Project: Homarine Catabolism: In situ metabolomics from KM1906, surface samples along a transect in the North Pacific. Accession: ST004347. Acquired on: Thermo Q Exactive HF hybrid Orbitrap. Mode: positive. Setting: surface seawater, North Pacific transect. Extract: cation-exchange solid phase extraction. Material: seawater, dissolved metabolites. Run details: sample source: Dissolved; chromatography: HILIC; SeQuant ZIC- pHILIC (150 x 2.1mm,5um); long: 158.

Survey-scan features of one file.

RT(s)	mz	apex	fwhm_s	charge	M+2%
245	322.910	2.0e4	14	-	-
245	126.046	1.9e4	32	-	-
245	180.982	1.5e4	6	-	-
246	198.113	1.6e4	13	-	-
246	117.066	1.5e4	20	-	-
247	115.087	2.6e4	36	-	-
247	168.946	2.0e4	12	-	-
247	318.301	1.7e4	48	-	-
247	316.188	1.6e4	41	-	-
248	355.935	2.0e4	48	-	-
248	115.076	1.8e4	47	-	-
248	306.181	1.7e4	7	-	-
248	246.243	1.6e4	42	-	-
249	425.267	1.9e4	17	-	-
249	217.159	1.8e4	11	-	-
249	226.211	1.5e4	14	-	-
249	239.149	1.5e4	7	-	-
250	185.165	2.7e4	76	-	-
250	167.082	1.9e4	27	-	-
250	164.107	1.5e4	21	-	-
251	360.181	2.4e4	127	-	-
251	165.139	1.8e4	36	-	-
251	358.234	1.6e4	21	-	-
251	140.034	6.3e4	38	-	-
251	339.088	2.1e4	57	-	-
251	104.107	1.8e4	24	-	-
251	284.295	1.7e4	12	-	-
252	132.121	1.9e4	38	-	-
252	82.066	1.7e4	72	-	-
253	136.076	2.1e4	70	-	-
253	356.280	1.7e4	72	-	-
254	141.113	6.7e4	4	-	-
255	334.311	2.0e4	60	-	-
255	97.051	1.8e4	18	-	-
255	144.081	1.5e4	34	-	-
256	218.073	2.6e4	34	-	-
256	157.097	1.6e4	10	-	-
256	288.254	1.5e4	24	-	-
256	251.223	1.5e4	8	-	-
256	234.918	1.5e4	13	-	-
257	170.045	2.4e4	25	-	-
258	112.040	3.5e4	34	-	-
258	112.051	3.3e4	54	-	-
258	475.298	2.5e4	134	-	-
258	181.015	1.5e4	44	-	-
259	150.085	2.7e4	40	-	-
259	383.114	1.8e4	7	-	-
259	113.060	1.6e4	30	-	-
259	106.066	1.5e4	26	-	-
259	278.212	1.5e4	28	-	-
260	382.130	2.3e4	29	-	-
260	343.154	1.8e4	77	-	-
260	104.037	1.6e4	44	-	-
261	154.050	2.6e4	41	-	-
261	136.112	1.7e4	68	-	-
261	168.946	1.6e4	35	-	-
261	141.066	1.6e4	22	-	-
262	99.056	7.6e4	31	-	-
262	143.054	2.7e4	24	-	-
262	158.081	1.9e4	24	-	-
262	209.102	1.7e4	26	-	-
262	228.123	1.5e4	17	-	-
263	235.108	1.5e4	18	-	-
265	191.053	3.7e4	38	-	-
265	213.114	1.7e4	7	-	-
265	101.116	1.6e4	10	-	-
265	150.066	1.5e4	7	-	-
265	135.055	2.2e4	22	-	-
265	168.066	1.9e4	59	-	-
265	230.085	1.7e4	15	-	-
265	122.072	1.6e4	9	-	-
266	405.135	6.7e4	41	1	-
266	186.066	2.7e4	45	-	-
266	156.991	2.2e4	126	-	-
266	143.107	1.9e4	49	-	-
266	288.113	1.6e4	41	-	-
267	172.039	4.0e4	32	-	-
267	149.117	1.7e4	38	-	-
267	438.379	1.7e4	48	-	-
268	396.917	3.5e4	148	-	-
268	218.937	2.2e4	107	-	-
268	239.082	2.0e4	28	-	-
268	117.066	1.9e4	18	-	-
268	153.077	1.8e4	137	-	-
268	316.285	1.6e4	44	-	-
268	256.059	1.5e4	43	-	-
269	127.112	1.9e4	77	-	-
269	302.306	1.6e4	29	-	-
269	227.212	1.5e4	34	-	-
270	168.123	1.7e4	17	-	-
271	183.169	1.6e4	32	-	-
273	140.071	2.9e4	35	-	-
273	160.133	1.9e4	51	-	-
274	384.157	3.5e4	35	-	-
274	226.211	1.8e4	19	-	-
275	131.163	1.8e4	84	-	-
276	246.134	2.8e4	24	-	-
276	200.071	2.5e4	33	-	-
276	258.170	2.3e4	24	-	-
276	126.128	1.9e4	26	-	-
